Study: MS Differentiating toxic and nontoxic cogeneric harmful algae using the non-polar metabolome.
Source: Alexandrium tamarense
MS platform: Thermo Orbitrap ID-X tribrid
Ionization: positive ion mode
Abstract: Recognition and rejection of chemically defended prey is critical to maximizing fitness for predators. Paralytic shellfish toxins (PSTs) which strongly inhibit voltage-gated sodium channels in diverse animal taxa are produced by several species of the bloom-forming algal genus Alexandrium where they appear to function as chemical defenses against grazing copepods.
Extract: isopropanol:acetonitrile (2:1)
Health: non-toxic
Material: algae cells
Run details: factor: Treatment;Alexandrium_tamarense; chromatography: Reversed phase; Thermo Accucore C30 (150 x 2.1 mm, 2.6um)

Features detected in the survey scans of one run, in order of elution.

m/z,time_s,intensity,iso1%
902.817,513,1.4e6,64
1705.522,513,9.9e5,94
1097.872,513,6.3e5,-
890.817,513,3.6e5,78
972.802,513,2.9e6,81
1142.932,513,2.0e6,69
1116.917,513,1.1e6,67
1684.462,513,7.4e5,114
869.700,513,6.0e5,79
899.789,513,5.8e5,-
1710.478,513,5.7e5,134
1115.904,513,5.2e5,-
1068.917,513,4.5e5,89
1163.998,513,3.0e5,39
575.504,513,2.9e5,46
1092.917,514,1.8e6,76
876.802,514,1.4e6,-
1121.872,514,4.2e5,-
977.757,514,2.9e5,76
1148.891,514,5.7e5,38
1098.875,514,4.9e5,47
1244.979,514,4.0e5,106
1162.995,515,3.2e5,-
1213.011,515,3.1e5,79
1626.145,515,1.1e6,102
1170.963,515,5.2e5,78
1220.979,515,4.7e5,92
1122.876,515,3.4e5,-
1600.129,515,3.1e5,133
728.659,516,1.3e6,54
1147.888,516,6.3e5,-
733.614,516,3.8e5,48
1154.911,517,2.3e6,85
1198.974,517,6.8e5,104
1159.866,517,2.9e5,106
1133.851,518,1.9e6,82
1212.989,518,5.2e5,100
830.760,518,4.4e5,64
900.802,519,8.6e5,51
1078.895,520,5.4e5,81
862.786,520,3.5e5,-
889.762,520,2.9e5,56
884.807,520,1.1e6,72
955.773,520,9.9e5,71
1020.896,520,5.5e5,82
1034.911,520,4.5e5,76
895.715,520,3.7e5,59
1008.895,521,2.6e6,75
974.817,521,2.1e6,69
902.817,521,1.0e6,67
836.770,521,9.8e5,53
810.755,521,3.9e5,52
1781.553,521,3.6e5,129
945.731,521,5.5e5,66
901.797,521,4.1e5,44
1786.509,521,2.8e5,118
952.833,522,9.5e5,87
898.786,522,5.6e5,57
754.729,523,2.9e5,66
1147.966,523,2.9e5,-
1030.880,524,2.8e5,79
1196.978,524,4.1e5,-
1007.804,525,1.4e6,74
1072.927,525,7.2e5,77
1086.942,525,6.9e5,64
981.788,525,2.0e6,74
1046.911,526,1.3e6,79
1060.927,526,9.8e5,75
301.141,526,6.2e5,-
1144.948,526,1.4e6,78
1149.903,526,4.6e5,81
1075.888,526,3.5e5,70
1215.026,526,2.8e5,95
1118.932,527,1.7e6,85
1094.932,527,8.5e5,75
1070.932,527,8.2e5,69
226.951,527,4.1e5,-
1125.903,527,3.4e5,81
369.352,527,1.1e6,33
1416.159,527,1.1e6,93
1194.964,527,8.8e5,81
719.574,527,8.1e5,66
1123.888,527,5.9e5,-
1099.887,527,3.0e5,85
1411.204,528,2.4e6,111
413.266,528,2.1e6,24
1168.948,528,2.1e6,-
1239.026,528,4.4e5,71
1189.010,528,4.0e5,87
1203.026,528,3.1e5,84
1253.042,529,3.0e5,74
1000.833,529,2.9e5,80
1173.903,530,5.8e5,96
926.817,530,5.6e5,69
1124.891,530,4.3e5,-
900.802,531,1.2e6,65
881.757,531,3.0e6,66
960.895,532,2.2e6,67
904.833,532,9.1e5,84
908.807,532,6.5e5,85
857.748,532,2.3e6,-
1709.553,532,1.2e6,119
906.849,532,9.7e5,-
887.746,532,9.6e5,-
1714.509,532,8.7e5,94
879.811,532,8.4e5,76
577.519,532,6.1e5,30
1246.018,532,4.3e5,92
1293.877,532,2.8e5,93
1688.493,533,1.6e6,101
1657.523,533,5.1e5,86
923.729,533,4.6e5,69
1715.544,533,3.2e5,107
1169.951,534,1.8e6,-
832.776,534,1.1e6,57
892.833,534,6.9e5,56
952.869,534,5.8e5,72
966.885,534,3.7e5,91
778.765,534,3.6e5,51
878.817,534,2.4e6,-
871.715,534,6.8e5,73
907.852,534,5.8e5,71
858.751,534,4.3e5,29
551.503,534,3.8e5,-
1662.477,534,3.3e5,89
1575.402,534,2.8e5,115
1120.948,535,2.1e6,83
894.849,535,1.2e6,72
1146.963,535,1.1e6,94
1096.948,535,1.1e6,88
908.864,535,1.0e6,47
888.750,535,5.9e5,36
1502.311,535,5.8e5,108
338.342,535,4.9e5,-
742.650,535,4.6e5,74
1101.903,535,4.1e5,-
1497.355,535,3.9e5,99
173.448,535,3.4e5,-
1389.219,535,3.0e5,100
829.726,535,1.1e6,59
936.838,535,8.5e5,73
1151.919,535,5.3e5,71
886.822,536,4.5e5,66
369.352,536,4.2e5,26
1205.042,536,3.1e5,-
1311.172,536,1.4e6,79
664.603,536,1.1e6,52
1125.903,536,8.1e5,74
1316.127,536,4.9e5,116
1026.849,536,4.7e5,71
1002.849,536,3.2e5,-
1255.057,536,3.0e5,-
430.914,536,2.7e5,-
1170.963,537,2.0e6,85
1191.026,537,3.5e5,107
1198.994,538,7.0e5,78
1241.042,538,4.2e5,84
978.864,538,3.0e5,84
1249.011,539,5.0e5,92
1175.919,539,7.3e5,101
1256.061,539,3.2e5,42
1095.936,540,4.7e5,-
1020.917,540,2.9e5,70
301.141,540,8.6e5,-
878.796,541,2.8e5,84
1156.927,541,1.1e6,91
226.951,544,4.3e5,-
393.298,544,4.2e5,-
1196.979,544,7.0e5,86
1099.888,544,2.8e5,84
983.804,545,4.4e5,67
978.848,545,2.1e6,66
1028.864,545,5.1e5,71
1048.927,545,2.9e5,65
907.773,546,1.5e6,61
972.895,546,1.1e6,73
1072.948,546,4.8e5,76
957.788,546,2.4e6,66
1022.911,546,1.2e6,81
986.911,546,9.5e5,65
1036.927,546,9.3e5,72
1201.935,547,2.8e5,-
1046.932,548,4.0e5,65
1128.922,548,3.1e5,39
1172.979,549,1.3e6,79
1096.948,549,5.8e5,78
1177.935,549,4.9e5,83
866.854,549,3.2e5,66
1124.971,549,3.0e5,48
1101.903,549,2.9e5,77
782.760,549,1.2e6,60
787.715,549,6.1e5,53
852.838,549,4.5e5,45
1098.964,550,1.8e6,77
1183.057,550,4.0e5,98
1148.979,550,2.6e6,79
1004.864,550,9.2e5,76
1103.919,550,8.3e5,78
1169.042,550,5.3e5,90
1153.935,551,1.1e6,88
1219.058,551,6.3e5,93
1233.073,551,4.6e5,90
834.791,551,4.0e5,57
1054.880,552,4.2e5,82
1193.042,553,3.1e5,-
761.621,554,4.8e5,60
1495.297,555,1.1e6,112
1500.253,555,5.2e5,126
1227.950,555,2.8e5,-
1222.995,555,9.5e5,83
1201.010,556,4.2e5,84
1405.250,556,2.8e5,115
906.849,557,4.5e5,56
962.911,557,2.5e6,74
928.833,557,1.1e6,56
1174.995,557,8.8e5,87
1124.978,557,8.8e5,-
1129.934,557,3.1e5,-
1315.203,557,2.8e5,83
1080.896,558,8.3e5,73
910.822,558,6.5e5,54
666.619,558,2.9e5,40
1030.880,559,2.0e6,77
922.880,559,5.0e5,71
936.896,559,3.8e5,64
857.757,559,4.7e5,63
1072.948,559,4.3e5,-
1006.895,560,2.2e6,74
1076.972,560,5.7e5,64
806.796,560,3.2e5,54
459.424,560,2.9e5,-
794.681,560,2.2e6,61
1053.903,560,6.7e5,70
1048.948,561,1.8e6,73
706.650,561,5.5e5,41
909.788,561,5.3e5,52
1395.266,561,5.2e5,104
974.911,561,5.0e5,70
1119.026,561,4.7e5,79
1133.042,561,4.2e5,78
988.927,561,3.6e5,75
962.854,561,2.8e5,53
1127.919,561,3.8e5,-
1122.964,562,1.8e6,72
1184.958,562,6.0e5,85
1193.042,562,3.3e5,85
1207.058,562,2.9e5,74
1171.058,563,5.3e5,79
1100.979,563,2.3e6,73
1105.935,563,5.9e5,81
1185.073,563,4.1e5,87
822.713,563,2.7e5,57
1150.995,564,1.5e6,80
1155.950,564,3.0e5,90
1129.934,565,3.5e5,98
1143.026,565,3.0e5,86
1079.919,565,2.9e5,-
1124.979,565,2.1e6,70
1072.948,565,1.4e6,72
1203.026,565,7.8e5,77
1131.950,565,7.1e5,79
1006.880,565,6.8e5,70
1261.105,565,6.2e5,90
1211.089,565,5.2e5,69
1197.073,565,4.9e5,85
1195.057,565,3.5e5,94
1209.073,565,3.1e5,72
1181.966,566,1.0e6,83
1000.927,566,8.3e5,68
1247.089,566,8.2e5,84
836.807,566,7.6e5,64
1014.943,566,7.0e5,62
954.849,566,6.3e5,73
935.804,566,6.1e5,62
1050.943,566,5.3e5,77
985.820,566,4.7e5,77
1064.958,566,4.4e5,73
890.854,566,3.0e5,58
810.791,566,3.0e6,59
880.869,566,6.2e5,58
750.559,566,6.1e5,46
815.747,566,6.0e5,53
894.885,566,5.2e5,69
1253.042,566,4.4e5,89
1303.058,567,5.0e5,111
864.838,567,2.9e5,80
1032.896,567,1.3e6,81
765.578,567,3.2e5,-
956.864,570,1.5e6,68
1102.995,570,2.5e6,74
806.796,570,1.3e6,57
976.927,570,1.2e6,66
990.943,570,9.6e5,74
911.804,570,7.7e5,59
1147.057,570,7.7e5,74
1081.934,570,6.6e5,75
1173.073,570,6.1e5,79
1161.073,570,5.7e5,71
1107.950,570,3.9e5,83
1187.089,570,3.8e5,98
880.833,571,2.3e6,51
950.911,571,2.9e5,73
1319.235,572,9.3e5,118
338.342,572,7.9e5,-
1359.266,572,4.9e5,98
1213.104,572,2.8e5,78
932.864,572,2.1e6,64
1129.010,572,1.8e6,82
770.681,572,6.9e5,54
1133.966,572,3.8e5,62
1199.089,572,3.8e5,77
1307.234,572,2.8e5,103
1179.026,573,1.4e6,86
836.728,573,1.2e6,62
279.159,573,1.1e6,-
1293.219,573,1.0e6,104
458.420,573,8.8e5,-
448.327,573,5.6e5,29
1333.250,573,3.5e5,95
1205.042,573,3.4e5,69
1100.979,573,1.9e6,80
1150.995,573,1.2e6,80
369.352,573,5.8e5,28
1171.058,573,3.1e5,96
1185.073,573,2.8e5,85
1267.203,574,7.2e5,106
1034.911,575,1.9e6,59
1092.989,575,9.4e5,75
480.396,575,4.7e5,-
1078.974,575,1.1e6,80
1028.958,575,1.0e6,71
1042.974,575,9.6e5,64
1013.851,575,8.3e5,63
963.835,575,5.9e5,68
838.822,576,4.5e5,56
464.373,577,4.8e5,-
1109.966,577,3.3e5,91
1105.010,578,1.9e6,77
1131.026,578,1.8e6,82
1175.089,578,4.4e5,85
1201.104,578,4.4e5,71
1189.104,578,3.8e5,88
1215.120,578,3.4e5,86
1135.982,578,3.0e5,74
1004.958,580,6.2e5,71
1018.974,580,5.2e5,65
939.835,580,3.2e5,64
908.864,580,1.4e6,66
1241.021,581,3.2e5,116
960.895,581,2.4e6,65
1030.974,581,3.5e5,80
1044.989,581,2.8e5,66
1133.042,585,5.6e5,83
892.812,585,3.3e5,65
1088.958,585,3.0e5,56
1047.005,588,4.8e5,71
967.866,588,3.3e5,73
1032.989,588,6.7e5,77
936.896,589,3.7e5,60
205.086,591,3.4e5,-
479.392,603,3.0e6,-
366.264,605,3.1e5,-
472.436,608,4.4e5,-
1301.166,610,3.6e5,80
494.411,623,2.8e5,-
473.431,643,4.2e5,-
498.901,655,3.2e5,-
383.204,665,3.0e5,-
566.889,676,2.8e5,-
302.144,687,2.8e5,11
764.574,691,6.1e5,-
822.755,691,5.0e5,-
786.701,691,3.4e5,42
850.786,691,2.8e5,-
414.270,699,9.0e5,15
393.297,702,5.2e5,-
362.926,702,6.0e5,-
429.240,703,3.2e5,32
301.141,704,1.7e6,-
814.619,704,2.1e6,53
498.901,704,1.4e6,-
566.889,704,1.3e6,10
634.876,704,1.2e6,-
702.864,704,1.1e6,-
800.604,704,9.8e5,57
786.588,704,6.7e5,33
822.755,704,5.3e5,49
848.770,704,5.3e5,65
922.786,704,4.8e5,72
876.801,704,4.7e5,51
918.754,704,4.5e5,-
868.739,704,4.0e5,71
700.627,704,3.8e5,39
886.619,704,3.6e5,74
850.786,704,3.5e5,77
896.770,704,3.5e5,74
818.723,704,3.2e5,45
705.583,704,3.1e5,35
894.755,704,3.1e5,56
395.411,704,3.0e5,21
